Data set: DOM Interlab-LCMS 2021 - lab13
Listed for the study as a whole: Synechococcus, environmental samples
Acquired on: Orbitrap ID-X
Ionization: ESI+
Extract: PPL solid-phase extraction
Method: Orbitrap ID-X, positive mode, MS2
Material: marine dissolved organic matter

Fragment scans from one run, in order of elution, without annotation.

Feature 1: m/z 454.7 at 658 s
strong (>30%): 95.2 109.2 169.3 270.5 297.4 315.5 329.5 347.5 361.6 375.6 389.6 407.6 407.6 421.6

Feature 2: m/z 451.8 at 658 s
strong (>30%): 268.5
medium (5-30%): 269.5 451.8

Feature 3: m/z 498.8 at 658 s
strong (>30%): 89.1 95.2 123.2 249.4 270.5 283.5 417.6 431.6 449.6 449.7 450.7 481.7 498.7 498.9

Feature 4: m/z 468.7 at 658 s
strong (>30%): 184.3
medium (5-30%): 173.5 327.5 341.5 369.5 373.6 387.6 401.6 419.6 419.6 433.7 433.7 451.7 468.8

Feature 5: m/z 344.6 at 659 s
strong (>30%): 249.4 277.5 295.5
medium (5-30%): 95.2 109.2 121.2 137.2 147.3 231.4 259.4 278.5 285.4 296.5 327.5

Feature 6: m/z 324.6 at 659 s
strong (>30%): 71.2 89.1 133.2 195.3 307.6
medium (5-30%): 130.2 173.5 177.3 201.4 247.4 265.4 275.4 293.5 308.6

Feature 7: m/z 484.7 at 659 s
strong (>30%): 173.5 270.5 403.6 417.6 435.6 435.7 467.7 484.9
medium (5-30%): 121.2 371.6 375.6 417.6 449.7 484.7

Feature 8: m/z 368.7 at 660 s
strong (>30%): 71.2 89.1 133.2 288.6 351.6 368.6
medium (5-30%): 177.3 239.4 270.5 287.4 289.6 291.4 319.5 352.6

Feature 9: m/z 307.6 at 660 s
strong (>30%): 71.2 89.1 133.2 195.3
medium (5-30%): 69.1 121.2 130.2 173.5 173.5 177.3 275.4 289.5 307.5 307.6

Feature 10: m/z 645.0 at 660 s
strong (>30%): 285.5 303.6
medium (5-30%): 81.2 85.1 91.1 95.2 109.2 123.2 127.2 163.2 173.5 211.4 286.5 304.6

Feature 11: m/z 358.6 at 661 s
strong (>30%): 245.4 263.5 291.5 358.7
medium (5-30%): 81.2 107.2 109.2 115.2 170.3 273.5 292.5 299.5 309.5 323.5

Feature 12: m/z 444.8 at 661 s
strong (>30%): 81.2 95.1 95.2 107.2 123.2 135.2 165.3 229.3 236.4 369.6 397.6 411.6 415.6 429.7

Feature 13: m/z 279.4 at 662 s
strong (>30%): 219.3 279.4
medium (5-30%): 219.4 261.4
weak (<5%): 81.2 119.2 149.2 173.5 201.2 201.3 233.4 247.4 279.4 279.5

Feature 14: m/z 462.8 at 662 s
strong (>30%): 104.2 462.8
medium (5-30%): 132.2 173.5
weak (<5%): 109.2 111.2 149.2 173.3 413.6 431.6 445.7 445.7 462.7 462.7

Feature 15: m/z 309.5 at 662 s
strong (>30%): 261.4
medium (5-30%): 81.2 95.1 95.2 135.2 161.3 177.3 209.3 219.4 237.3 237.4 251.4 275.5 293.5

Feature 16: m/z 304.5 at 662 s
strong (>30%): 241.4 255.4
medium (5-30%): 81.2 111.2 149.3 159.3 167.3 177.3 195.3 205.3 223.4 242.4 304.6
weak (<5%): 187.3

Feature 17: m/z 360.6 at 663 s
strong (>30%): 251.4 261.4 293.5
medium (5-30%): 95.1 219.4 233.4 237.4 252.4 262.4 279.4 294.5 311.5 325.5
weak (<5%): 123.2

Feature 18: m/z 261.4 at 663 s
strong (>30%): 135.2 201.3 261.4
medium (5-30%): 67.1 81.2 105.2 111.2 173.3 187.3 201.3 219.4 233.4 261.4 261.4

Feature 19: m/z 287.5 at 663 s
strong (>30%): 111.2 167.3 241.4
medium (5-30%): 81.2 83.1 95.2 107.2 145.2 149.3 159.3 177.3 195.3 205.3 223.4

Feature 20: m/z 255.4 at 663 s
strong (>30%): 83.1 111.2 167.3 195.3 223.4 241.4
medium (5-30%): 81.2 93.2 95.2 107.2 149.3 159.3 177.3 205.3

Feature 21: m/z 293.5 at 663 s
strong (>30%): 215.4 233.4 261.4 293.5
medium (5-30%): 81.2 95.2 121.2 131.2 145.2 147.2 173.3 219.4 243.4 293.5

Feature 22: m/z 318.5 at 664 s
strong (>30%): 173.3 191.3 223.4
medium (5-30%): 81.2 95.2 107.2 149.3 175.3 193.4 219.4 224.4 237.4 251.4 269.4

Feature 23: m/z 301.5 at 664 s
strong (>30%): 173.3 191.3 223.4
medium (5-30%): 67.1 81.2 95.2 107.2 109.2 125.2 131.2 139.2 147.3 149.3 219.4

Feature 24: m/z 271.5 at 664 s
strong (>30%): 175.3 193.4 221.4
medium (5-30%): 93.2 95.2 119.2 123.2 133.2 185.3 203.3 239.4 257.4 271.4 271.6

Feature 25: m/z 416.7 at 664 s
strong (>30%): 167.2 317.5 349.5
medium (5-30%): 109.2 219.4 251.4 275.4 289.5 318.5 350.6 367.6 381.6 399.6 416.6

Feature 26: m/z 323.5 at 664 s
strong (>30%): 323.5
medium (5-30%): 81.2 95.2 173.5 263.4 273.5 291.4 291.5 305.5 323.5
weak (<5%): 107.2 109.2 121.2 133.2

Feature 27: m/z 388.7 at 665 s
strong (>30%): 95.2 149.2 173.5 309.5 359.5 373.6
medium (5-30%): 107.2 249.4 277.4 313.5 313.5 341.5 341.5 355.5

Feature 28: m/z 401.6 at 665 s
strong (>30%): 111.2 201.3 401.6
medium (5-30%): 83.1 101.2 129.2 147.2 173.5 183.3 255.4 273.4 317.5 335.6 401.6

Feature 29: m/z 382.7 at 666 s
strong (>30%): 115.2 173.3 365.7
medium (5-30%): 117.2 149.2 199.3 273.4 287.4 305.5 315.5 319.5 333.5 347.5 365.6

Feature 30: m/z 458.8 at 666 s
strong (>30%): 215.3 270.5 458.8
medium (5-30%): 88.2 271.6 441.7 458.7
weak (<5%): 95.2 107.2 216.3 409.6 417.6 427.6 458.7

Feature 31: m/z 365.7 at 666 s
strong (>30%): 173.3 173.5 287.4 305.5 333.5 365.6 365.6
medium (5-30%): 95.2 213.3 255.4 273.4 319.5 331.5 349.5

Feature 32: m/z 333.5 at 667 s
strong (>30%): 165.2 166.2 167.2
medium (5-30%): 185.3 201.3
weak (<5%): 107.2 111.2 168.2 257.4 261.4 294.5 303.5 303.5

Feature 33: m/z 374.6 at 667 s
strong (>30%): 165.2 265.4 293.5
medium (5-30%): 166.2 247.4 275.4 279.5 294.5 307.5 325.5 333.5 334.5
weak (<5%): 266.4 276.4

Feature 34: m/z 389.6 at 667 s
strong (>30%): 153.2 173.5 341.5 389.6 389.6
medium (5-30%): 95.2 133.2 167.3 173.3 213.3 304.5 309.5 311.5 389.5

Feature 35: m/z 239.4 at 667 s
strong (>30%): 165.3 221.4 239.4
medium (5-30%): 67.1 81.2 95.2 97.2 109.2 119.2 123.2 175.3 179.3 193.4 207.3

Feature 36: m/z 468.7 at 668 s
strong (>30%): 104.2 184.3 468.8
medium (5-30%): 89.1 239.4 341.5 359.5 373.6 387.6 401.6 419.6 433.7 433.7 451.7

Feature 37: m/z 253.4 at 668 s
strong (>30%): 81.2 95.2 221.4 225.4 253.4
medium (5-30%): 57.1 67.1 93.2 107.2 119.2 133.2 175.3 189.4 239.4

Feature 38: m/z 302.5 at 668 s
strong (>30%): 225.4 253.4 271.4
medium (5-30%): 57.1 95.2 174.3 189.4 229.3 254.4
weak (<5%): 81.2 107.2 192.3 224.4 235.4

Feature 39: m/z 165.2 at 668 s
strong (>30%): 165.2
medium (5-30%): 107.1 122.2 150.2 165.3
weak (<5%): 67.1 79.1 81.2 95.1 109.2 119.2 135.2 137.2 165.3

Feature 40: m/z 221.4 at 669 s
strong (>30%): 81.2 93.2 95.2 119.2 123.2 137.2 175.3 185.3 203.3 221.4
medium (5-30%): 67.1 105.2 133.2 193.4

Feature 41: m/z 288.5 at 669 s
strong (>30%): 221.4 239.4 257.4
medium (5-30%): 95.2 106.2 123.2 175.3 185.3 193.4 203.3 211.4 253.4 271.5 288.6

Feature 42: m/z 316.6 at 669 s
strong (>30%): 95.2 121.2 125.2 203.4
medium (5-30%): 81.2 107.2 109.2 123.2 147.3 189.3 221.4 249.4 267.5 316.6

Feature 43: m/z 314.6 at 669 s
strong (>30%): 314.6
medium (5-30%): 58.1 118.2 283.5
weak (<5%): 71.2 81.2 95.2 109.2 173.5 195.4 209.4 237.4 255.4 265.4

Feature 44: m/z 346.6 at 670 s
strong (>30%): 81.2 95.2 153.2 215.4 233.4 261.4 265.5 279.5 311.5
medium (5-30%): 109.2 121.2 133.2 135.3 251.4

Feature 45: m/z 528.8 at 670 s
strong (>30%): 95.2 119.2 131.2 133.2 145.2 159.3 173.3 215.4 229.4 239.4 257.4 270.5 479.7 528.9

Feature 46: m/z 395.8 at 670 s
strong (>30%): 197.4 377.7 395.8
medium (5-30%): 95.2 107.2 173.5 185.3 329.5 347.5 361.6 378.7 379.6 395.6 395.6

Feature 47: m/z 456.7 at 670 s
strong (>30%): 213.4 270.5 456.9
medium (5-30%): 109.2 121.2 173.5 329.5 347.5 357.5 375.6 389.6 407.6 415.6 421.6

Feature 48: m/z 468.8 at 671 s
strong (>30%): 104.2 184.3 468.8
medium (5-30%): 86.2 450.7
weak (<5%): 105.2 125.1 185.3 285.5

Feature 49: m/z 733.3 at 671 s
strong (>30%): 117.2 175.3 733.3
medium (5-30%): 115.2 233.4 291.5 349.6 716.2 717.2
weak (<5%): 99.2 101.2 159.3 173.5 176.3

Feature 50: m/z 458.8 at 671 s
strong (>30%): 215.3 270.5 458.8
medium (5-30%): 109.2 127.2 173.5 271.6 409.6
weak (<5%): 97.2 109.2 123.2 183.3 441.7 458.7

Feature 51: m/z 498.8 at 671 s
strong (>30%): 73.1 145.2
medium (5-30%): 87.1 89.1 133.2 146.2 173.5 203.3 270.5 283.5 431.6 449.7 498.8 498.9

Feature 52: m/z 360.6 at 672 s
strong (>30%): 81.2 101.2 127.2 129.2 137.2 155.2 173.3 279.5 283.5 301.4 311.5 329.5 329.5 343.5

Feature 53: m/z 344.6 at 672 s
strong (>30%): 249.4 277.5 295.5
medium (5-30%): 95.2 121.2 133.2 135.3 259.4 278.5 285.4 288.6 296.5 344.7 344.7

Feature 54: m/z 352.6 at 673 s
strong (>30%): 124.1 334.6 352.6 352.6
medium (5-30%): 69.1 81.2 85.2 95.2 107.2 109.2 121.2 173.5 335.5 335.6

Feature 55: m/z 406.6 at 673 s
strong (>30%): 133.2 137.2 151.2 169.3 179.3 193.3 201.3 215.3 229.4 243.4 357.5 389.6 406.6
medium (5-30%): 211.3

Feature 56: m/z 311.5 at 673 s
strong (>30%): 69.1 111.2 123.2 143.2 159.3 175.3 201.3 229.3 233.4 247.4 261.4
medium (5-30%): 109.2 173.3 196.3

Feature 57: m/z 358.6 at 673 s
strong (>30%): 263.5 291.5 309.5
medium (5-30%): 95.1 95.2 109.2 149.2 249.4 273.5 292.5 297.6 299.5 323.5 341.6

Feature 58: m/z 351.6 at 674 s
strong (>30%): 334.6 351.6
medium (5-30%): 69.1 81.2 83.2 95.2 109.2 121.2 124.1 301.5 319.5 319.5 335.5 351.5

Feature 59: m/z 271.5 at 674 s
strong (>30%): 175.3 193.4 221.4
medium (5-30%): 81.2 95.2 119.2 123.2 133.2 137.2 185.3 203.3 239.4 253.4 257.4

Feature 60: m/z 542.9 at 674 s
strong (>30%): 104.2 184.3 542.9
medium (5-30%): 73.1 86.2 89.1 145.2 173.5 270.5 327.5 525.8 542.8 542.9 543.0
